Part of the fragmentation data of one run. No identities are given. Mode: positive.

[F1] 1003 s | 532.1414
'515.4615': 1451, '514.4504': 4001, '513.4186': 9999, '512.5239': 440, '498.3968': 282, '474.2716': 362, '430.1480': 358, '411.3578': 299, '411.0843': 770, '336.3027': 265, '335.3026': 580, '335.0678': 1263, '317.1929': 2037

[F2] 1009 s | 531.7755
'530.1781': 1744, '515.5922': 2890, '515.3969': 1609, '514.4639': 8944, '514.0560': 540, '513.3906': 9999, '512.2721': 458, '500.1465': 498, '499.5877': 462, '487.3033': 503, '482.2720': 543, '481.3055': 479, '480.8032': 1052, '474.4281': 1242, '473.2448': 2470, '430.1783': 386, '401.0845': 693, '395.3345': 537, '336.2092': 454, '335.1178': 4689, '317.2899': 412, '317.0917': 2140, '292.9593': 994, '256.9906': 631, '251.1149': 353, '234.1469': 685, '213.1151': 638, '175.0536': 315

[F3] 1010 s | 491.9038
'475.4546': 1221, '475.0396': 369, '473.4667': 433, '296.2170': 808, '295.2021': 5478, '279.2136': 568, '278.1592': 1595, '277.1776': 9999, '261.2480': 824, '259.1775': 1848, '249.2615': 409, '243.1665': 617, '242.1622': 508, '241.1695': 1565, '231.0743': 406, '217.1888': 948, '179.1432': 448, '177.1627': 386, '175.1158': 446, '173.0858': 331, '171.0887': 285, '167.1052': 918, '165.0650': 495, '163.0592': 272, '161.1425': 254, '159.0905': 352, '155.0893': 245, '147.1293': 290

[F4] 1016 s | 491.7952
'475.4116': 1162, '473.4527': 610, '447.1823': 254, '296.2672': 760, '295.2335': 5952, '279.2136': 546, '278.2288': 1878, '277.1526': 9999, '260.1440': 295, '259.2032': 1413, '249.1678': 270, '242.1142': 414, '241.1353': 1413, '231.1504': 669, '221.1264': 245, '217.1732': 828, '215.2009': 375, '203.2084': 246, '193.1279': 549, '189.1450': 272, '185.0365': 277, '175.1650': 508, '173.1272': 486, '171.1174': 330, '167.1028': 1378, '165.1726': 417, '161.1335': 278, '137.0704': 250

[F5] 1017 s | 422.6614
'377.2401': 301, '365.3005': 273, '364.2987': 390, '352.2751': 230, '351.2502': 831, '350.2658': 1195, '338.2076': 407, '337.2230': 3554, '336.2390': 9999, '323.2186': 466, '322.2215': 1039, '321.0822': 203, '296.2338': 415, '162.1300': 264, '148.1069': 1665, '134.0962': 803

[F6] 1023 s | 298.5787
'281.1790': 8734, '279.0838': 7055, '268.3070': 6049, '268.0842': 2944, '254.1151': 5253, '250.9982': 1440, '219.9907': 9999, '168.9577': 1617, '119.9482': 4318

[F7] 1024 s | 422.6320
'377.2018': 1111, '375.0813': 246, '365.2369': 289, '364.2681': 351, '351.2313': 756, '350.2563': 1233, '338.1541': 271, '337.2448': 3620, '336.2462': 9999, '323.2213': 607, '322.1779': 1009, '321.0892': 646, '296.2078': 595, '195.0627': 725, '162.1400': 512, '148.1247': 1009, '134.1599': 363

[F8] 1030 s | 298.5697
'270.3329': 9999, '268.3282': 4453, '264.0540': 6157, '261.2092': 1969, '251.1127': 931, '243.1774': 716, '232.1211': 3278, '217.1785': 4052, '192.0534': 2367, '189.1470': 3100, '158.1783': 4621, '127.1157': 5497

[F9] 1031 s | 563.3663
'561.3252': 9999, '547.4723': 970, '546.4247': 3715, '545.4408': 9228, '544.2841': 668, '543.3921': 725, '531.4236': 608, '518.3044': 444, '517.2369': 324, '515.4489': 498, '513.4312': 578, '511.5483': 383, '505.3037': 580, '503.3884': 393, '501.5113': 384, '463.1596': 406, '433.2691': 446, '419.1857': 442, '408.4067': 365, '393.2280': 681, '391.2821': 531, '362.1877': 440, '349.1898': 750, '347.2375': 442, '255.1906': 514, '253.1379': 375, '245.1729': 355, '227.2766': 742

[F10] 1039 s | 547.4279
'545.3490': 9999, '537.3655': 1503, '530.1862': 2470, '529.4495': 3996, '529.1190': 2629, '528.4618': 1946, '503.3322': 2167, '502.2573': 2480, '501.3020': 1111, '487.3083': 1999, '479.0830': 1117, '476.3566': 1593, '465.8350': 1725, '462.2949': 2272, '460.7718': 1189, '433.2769': 1337, '405.1896': 995, '403.1788': 1316, '392.0536': 1293, '380.8343': 2102, '378.1789': 1018, '375.1724': 1016, '334.1223': 1492, '333.1521': 2785, '331.1746': 1297, '271.0984': 1343, '262.9593': 1361, '205.0324': 1926

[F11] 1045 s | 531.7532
'515.5491': 786, '514.5179': 1482, '513.4742': 473, '512.4678': 390, '473.2303': 373, '472.3376': 202, '411.2426': 220, '349.0975': 256, '318.2119': 2023, '317.1912': 9999

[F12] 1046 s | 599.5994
'597.9615': 601, '583.3203': 529, '582.4938': 564, '581.4913': 366, '581.2001': 231, '580.2889': 381, '579.3605': 273, '571.2057': 212, '553.1748': 208, '543.4517': 217, '530.6498': 245, '527.3171': 201, '515.2439': 344, '458.2409': 238, '415.1994': 1002, '400.2292': 311, '374.1542': 208, '371.1540': 462, '347.1213': 386, '318.1245': 1267, '317.1839': 9999, '315.0703': 271

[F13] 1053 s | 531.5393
'529.3636': 1401, '515.3362': 1350, '514.6616': 715, '514.3406': 890, '513.3716': 776, '513.0593': 379, '512.3165': 352, '511.3310': 296, '487.3174': 471, '485.2721': 392, '481.5020': 297, '474.3019': 319, '473.2458': 361, '463.0730': 406, '411.2905': 352, '405.2680': 300, '399.1511': 437, '377.8089': 431, '377.2399': 343, '359.1534': 344, '349.1839': 806, '338.8060': 294, '318.1957': 1511, '317.2063': 9999, '295.2145': 338, '278.1831': 299, '226.9088': 363, '193.0444': 298

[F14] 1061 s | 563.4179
'561.3383': 9999, '552.2238': 563, '547.4160': 746, '547.1109': 749, '546.3884': 3979, '545.4433': 8573, '544.4484': 1407, '543.8580': 703, '543.5649': 586, '543.1763': 930, '529.4833': 1247, '526.8444': 734, '523.2340': 561, '522.5166': 612, '519.3048': 771, '518.4974': 593, '517.3110': 688, '516.0079': 594, '507.3794': 536, '503.3571': 594, '492.1992': 592, '433.2437': 604, '419.3323': 821, '405.2556': 705, '393.1184': 768, '391.1085': 602, '377.2911': 647, '307.1513': 651

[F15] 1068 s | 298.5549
'296.8655': 2041, '293.8047': 5131, '290.2359': 2378, '282.8969': 4450, '282.3031': 6659, '279.0842': 2058, '278.2718': 3264, '273.8021': 1240, '268.3018': 3410, '264.9902': 3047, '256.0222': 9999, '244.1469': 3972, '243.1468': 3025, '214.9595': 5912, '213.1778': 3640, '100.9594': 6943

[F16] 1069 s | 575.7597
'573.6487': 1648, '559.2262': 2093, '557.8104': 1272, '557.0803': 1932, '556.5775': 1385, '556.3462': 2773, '555.7996': 2231, '548.5994': 1481, '546.3793': 2934, '535.1267': 1389, '534.2776': 1429, '533.4311': 1506, '533.2305': 2588, '531.2812': 2405, '528.7743': 1154, '516.3923': 2488, '515.4453': 9999, '495.2876': 1653, '455.3654': 1850, '393.1112': 1134, '360.2719': 1409, '336.2087': 1249, '327.2556': 1379, '326.2999': 1395, '320.1609': 1125, '319.2239': 6606, '278.0732': 1369, '239.2736': 1448

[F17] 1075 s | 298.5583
'291.2703': 6127, '281.0774': 3047, '280.1390': 7231, '279.1481': 5146, '278.1022': 9706, '276.1797': 3935, '275.7702': 2580, '268.2327': 5981, '253.9281': 3381, '251.8969': 3706, '246.8657': 6928, '241.2090': 3293, '235.0220': 3838, '228.9591': 2627, '227.2407': 5703, '216.9594': 9999, '210.9613': 3545, '192.0534': 5761, '147.1171': 3535, '139.9304': 9174, '111.0845': 4272

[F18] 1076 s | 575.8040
'572.3531': 3521, '559.3024': 7540, '558.2637': 4317, '557.6294': 3622, '556.3939': 7667, '556.0703': 6152, '554.6770': 5100, '553.5931': 6464, '553.0742': 5426, '551.6036': 5846, '550.6516': 3756, '535.2965': 3177, '534.3925': 3555, '531.2578': 5255, '529.6451': 3837, '516.1932': 3214, '515.3929': 9999, '504.4631': 3289, '487.0299': 3252, '461.3729': 3501, '440.7113': 3998, '433.3965': 4391, '420.3870': 6380, '381.7121': 3195, '339.1436': 3847, '319.2223': 4872, '317.1900': 4388, '265.2730': 6921

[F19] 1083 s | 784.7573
'782.5983': 3178, '780.3324': 3764, '779.4062': 3464, '777.2321': 3283, '772.8021': 3496, '767.0876': 3159, '765.2902': 6987, '764.5632': 3818, '764.0848': 4758, '763.5024': 9999, '762.9155': 3330, '761.1815': 3618, '754.3253': 3354, '752.3179': 7670, '742.7296': 4328, '742.1508': 4555, '700.3624': 3713, '627.4979': 3193, '622.0854': 3098, '600.3073': 3925, '598.4500': 3156, '597.4740': 5844, '579.4269': 5991, '538.1783': 3379, '527.2401': 4436, '522.3425': 3474, '502.2013': 5380, '353.0393': 4406

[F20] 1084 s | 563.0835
'561.3591': 9999, '556.1799': 3313, '547.6078': 4231, '546.3929': 5102, '545.6057': 3547, '545.2514': 7016, '544.5507': 4992, '543.3162': 2834, '542.8188': 2235, '542.3694': 2280, '541.7835': 3208, '540.8237': 6005, '540.2069': 2578, '531.2490': 2347, '522.5522': 2612, '521.1089': 2339, '518.4920': 2754, '517.7175': 2602, '515.9235': 2196, '482.1104': 2436, '479.7009': 2461, '475.2097': 2851, '456.3199': 2180, '361.2463': 2132, '338.1353': 9701, '337.3550': 2529, '335.2028': 2218, '227.0695': 3957

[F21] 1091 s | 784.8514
'767.4375': 2929, '766.2627': 4157, '765.6019': 6450, '765.1769': 3093, '764.5236': 4519, '764.3621': 9999, '763.8959': 4272, '758.9865': 3112, '748.3845': 4077, '747.2134': 2588, '745.9319': 3896, '738.4497': 2995, '736.8374': 2961, '736.4058': 5048, '721.8860': 2427, '704.5164': 3300, '692.9402': 3020, '684.5540': 2302, '650.1736': 3867, '635.3715': 2348, '611.6090': 2873, '601.1568': 2900, '599.3824': 3340, '555.3035': 2314, '504.3557': 3012, '503.2108': 2697, '502.3080': 6303, '473.2312': 4502

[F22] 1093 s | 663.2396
'652.6987': 515, '647.1721': 579, '645.1335': 588, '644.5314': 879, '644.1052': 1094, '643.5535': 904, '627.8888': 386, '622.9910': 395, '621.0718': 484, '608.3210': 2475, '607.2742': 6879, '604.2131': 607, '602.0256': 527, '596.5844': 687, '583.2822': 886, '582.1830': 582, '552.3071': 3479, '551.2552': 9999, '550.2422': 505, '549.2356': 1117, '544.3207': 417, '543.5670': 655, '543.2919': 1191, '507.8971': 394, '496.2471': 2263, '495.1970': 2276, '481.2404': 404, '336.1133': 805

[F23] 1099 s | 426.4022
'420.2412': 3820, '409.3018': 5122, '407.3016': 9267, '405.3617': 3952, '403.9262': 5000, '403.2338': 9950, '402.6919': 9999, '393.0530': 4257, '390.0945': 3681, '384.1730': 3767, '381.1429': 8241, '368.9790': 3984, '368.2961': 4209, '364.9316': 3733, '359.3403': 3491, '350.8971': 4577, '346.1276': 4646, '342.2047': 5439, '339.1800': 7304, '338.1270': 4443, '328.0820': 4235, '324.3522': 3857, '310.0700': 7211, '240.2197': 3654, '237.8670': 4475, '177.8970': 3493, '159.0045': 3706, '147.0791': 3562

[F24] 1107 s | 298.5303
'296.6890': 1155, '295.0983': 1120, '288.2433': 1159, '283.7402': 1512, '281.0824': 1532, '280.0941': 8261, '279.1794': 9999, '276.1477': 1775, '273.7524': 2700, '269.1342': 4438, '253.2395': 1349, '251.1808': 1874, '243.0557': 1525, '238.1474': 1628, '237.1154': 1885, '232.9910': 1169, '199.8956': 6943, '198.9592': 1933, '197.8799': 4978, '179.8030': 3764, '171.9594': 1644, '169.0216': 2408, '119.1408': 1155, '115.9593': 3442

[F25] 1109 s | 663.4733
'660.2736': 283, '647.3293': 640, '645.8661': 265, '645.1146': 382, '639.7948': 582, '638.5058': 517, '635.2468': 344, '634.7559': 263, '616.6128': 342, '608.3983': 580, '608.2251': 1219, '607.3118': 4499, '605.3340': 295, '598.4537': 310, '583.1987': 582, '581.1796': 326, '569.9545': 283, '552.2902': 2204, '551.2478': 3537, '545.4857': 859, '544.3745': 2394, '543.3404': 9999, '537.0530': 340, '529.3206': 283, '496.2723': 1052, '495.2548': 1172, '337.0377': 265, '336.1237': 268

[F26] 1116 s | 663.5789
'649.9580': 360, '647.3079': 830, '646.0298': 371, '644.2269': 354, '643.2814': 395, '632.6730': 365, '618.1563': 387, '617.4577': 468, '615.9230': 673, '615.4549': 854, '608.3369': 2040, '607.3165': 7304, '602.0095': 438, '591.5161': 405, '584.2850': 633, '583.3771': 684, '553.2660': 367, '552.2947': 2385, '551.2480': 5829, '549.2892': 574, '545.2784': 426, '544.3616': 2746, '543.3519': 9999, '499.3715': 605, '496.3272': 1505, '495.2894': 1590, '449.3250': 480, '336.0422': 410

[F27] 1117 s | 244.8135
'232.8347': 607, '231.8657': 296, '226.9380': 1327, '226.0840': 379, '225.0229': 374, '219.7921': 694, '215.1422': 245, '214.9668': 271, '202.9907': 255, '201.9577': 1172, '200.2330': 310, '199.0889': 322, '198.9051': 559, '197.0830': 692, '188.9900': 256, '187.1357': 574, '186.2286': 1245, '178.9175': 469, '172.9363': 9999, '172.0941': 294, '170.9941': 453, '158.8979': 280, '120.0009': 1686, '115.8968': 823

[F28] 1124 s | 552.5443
'543.2058': 1637, '535.2329': 1584, '530.4493': 1577, '529.8479': 1470, '528.3909': 1233, '523.3666': 1615, '523.0211': 1525, '522.6369': 1689, '521.5110': 1521, '507.2451': 1745, '496.9327': 1473, '495.1445': 1246, '494.6591': 1511, '493.9660': 1826, '493.0560': 1233, '492.1782': 1340, '491.9894': 2602, '491.5037': 2334, '491.0524': 2531, '490.4507': 1285, '490.0128': 1712, '489.0909': 1378, '474.4526': 1283, '473.0599': 1926, '455.3626': 2707, '453.2664': 2333, '362.8675': 1271, '361.8494': 9999

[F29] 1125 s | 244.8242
'228.9596': 465, '226.9145': 1245, '225.1831': 549, '224.9152': 513, '220.7562': 738, '217.0197': 1725, '216.0693': 371, '215.0976': 2780, '209.0529': 456, '206.9632': 1129, '203.8550': 377, '202.8591': 641, '202.0511': 698, '186.9538': 2346, '186.2136': 5141, '185.1160': 411, '183.9821': 781, '179.0842': 653, '172.9756': 9999, '171.8832': 532, '171.0041': 883, '145.1386': 376, '135.1117': 590, '120.0962': 922

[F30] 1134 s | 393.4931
'377.2686': 1919, '376.1657': 4931, '375.3143': 1285, '374.8351': 1439, '374.2601': 923, '369.0845': 906, '367.9474': 955, '365.3680': 934, '361.2769': 1148, '348.1447': 900, '337.2470': 1055, '336.1249': 1625, '335.1431': 4121, '334.1844': 1139, '334.0211': 1925, '320.7272': 901, '309.2256': 1410, '300.8427': 953, '281.1823': 1521, '269.1940': 4409, '268.8786': 1804, '268.1110': 9999, '267.1144': 2228, '250.3105': 1020, '241.2109': 1306, '211.1195': 909, '193.0775': 1533, '163.1469': 967

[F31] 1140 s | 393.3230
'385.8158': 799, '383.8818': 815, '383.2722': 853, '377.3437': 1171, '376.2091': 1062, '375.2414': 1069, '374.9860': 1481, '373.3573': 1413, '371.1695': 974, '365.6669': 1116, '351.0222': 1110, '335.2157': 2019, '334.9448': 1072, '334.0754': 1820, '333.0360': 902, '308.0220': 736, '295.1195': 802, '281.1493': 1411, '280.1026': 1720, '269.1351': 2250, '268.1391': 9999, '267.0683': 2137, '265.1332': 999, '223.1531': 1155, '211.0710': 755, '166.9722': 719, '157.0437': 1015, '153.1779': 1296

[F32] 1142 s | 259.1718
'254.8969': 925, '241.9031': 1211, '241.7468': 2241, '240.8516': 4126, '240.1962': 3569, '239.8457': 6181, '238.7504': 1756, '236.9375': 3217, '235.7882': 9999, '231.2131': 1311, '230.7910': 1759, '229.1783': 1390, '216.9515': 3879, '214.2233': 2663, '213.2085': 992, '205.1154': 1317, '200.1530': 2549, '197.1133': 959, '192.2094': 1813, '188.2405': 872, '187.1082': 4248, '181.0534': 1189, '158.0531': 1150, '147.0302': 3503, '129.1099': 2375, '117.1469': 1222

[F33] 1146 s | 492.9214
'476.3602': 3725, '475.5732': 1463, '475.3964': 6308, '474.3654': 2430, '473.4241': 9999, '379.1131': 769, '377.2384': 1300, '313.2472': 615, '296.2323': 832, '295.2973': 692, '295.1379': 2445, '279.1797': 3493, '278.1694': 1208, '277.1577': 8095, '262.1201': 809, '261.1553': 6406, '259.1526': 2082, '243.1794': 2536, '241.1958': 1799, '217.1460': 787, '193.0826': 955, '183.0856': 573, '166.9986': 615, '163.0044': 551, '161.0920': 567, '157.0710': 703, '149.1143': 1105, '147.1110': 817

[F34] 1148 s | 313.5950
'306.3068': 6157, '296.9137': 9643, '296.0550': 2309, '295.1318': 9999, '289.7817': 7099, '285.2264': 4472, '283.8970': 3752, '279.1461': 2707, '278.2085': 2431, '267.1468': 4855, '266.0849': 3044, '258.3032': 4765, '257.2450': 7802, '253.2403': 4047, '239.0384': 3037, '230.1779': 2291, '225.1153': 2423, '217.1152': 3466, '215.1778': 5600, '201.0531': 3510, '198.9901': 2654, '187.2093': 2446, '178.0534': 5200, '173.1158': 2776, '145.0214': 2286, '139.0531': 3315, '136.9906': 3493, '123.0849': 6684

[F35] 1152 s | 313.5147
'297.0846': 1639, '296.2401': 1418, '294.1785': 1197, '287.1854': 4619, '286.7723': 979, '285.3011': 1070, '284.3034': 1457, '283.8315': 4301, '277.1794': 1677, '276.1003': 2314, '271.2409': 1871, '270.2718': 2298, '258.0850': 1002, '257.2780': 4931, '257.0219': 4052, '256.0841': 2549, '221.1122': 3105, '196.9282': 1944, '195.1469': 1800, '151.1822': 5117, '139.1253': 1655, '125.1142': 1086, '123.0823': 1100, '122.0704': 987, '117.1376': 1755, '115.0220': 2048, '109.0695': 9999, '104.0510': 2134

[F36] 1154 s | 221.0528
'203.8707': 4555, '202.9157': 2347, '202.1151': 2423, '199.9273': 1876, '198.2348': 580, '193.1722': 9999, '190.9596': 3859, '184.0842': 4170, '178.9415': 9228, '165.0798': 786, '137.0664': 8246, '136.1152': 2939, '122.0514': 6284, '121.0842': 7372, '111.0750': 6635

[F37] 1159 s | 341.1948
'323.3976': 4426, '322.0411': 4462, '321.8747': 3091, '321.1980': 2798, '319.3378': 1883, '309.0535': 2116, '306.8654': 2147, '296.9282': 2127, '288.0389': 4133, '285.2701': 6664, '281.1467': 1839, '279.8352': 3708, '271.1467': 4692, '269.8654': 2517, '266.2413': 2685, '265.1776': 4484, '217.1156': 3733, '207.0537': 2829, '191.1005': 9999, '189.1255': 1864, '187.1469': 4545, '177.1517': 4404, '174.0217': 1940, '167.0842': 2308, '163.1033': 5209, '149.1729': 1825, '134.1388': 3029, '109.0383': 5551

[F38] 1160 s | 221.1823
'218.9236': 1299, '204.9596': 4194, '203.9620': 1229, '203.8072': 3012, '202.9270': 2306, '201.8976': 3303, '199.9723': 7026, '191.1118': 6918, '189.9900': 4594, '178.8944': 9999, '172.1147': 3808, '162.9898': 2433, '158.9868': 3471, '146.9479': 584, '134.9589': 4926, '121.9901': 3684

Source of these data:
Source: Fungi
Mass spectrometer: amaZon X
Study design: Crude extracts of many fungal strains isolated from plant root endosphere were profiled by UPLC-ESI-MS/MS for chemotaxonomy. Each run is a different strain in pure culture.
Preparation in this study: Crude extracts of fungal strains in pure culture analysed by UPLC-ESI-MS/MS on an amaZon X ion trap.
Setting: root endosphere isolate
Method: UPLC-ESI-MS/MS, amaZon X
Material: crude extract of pure fungal culture
Project: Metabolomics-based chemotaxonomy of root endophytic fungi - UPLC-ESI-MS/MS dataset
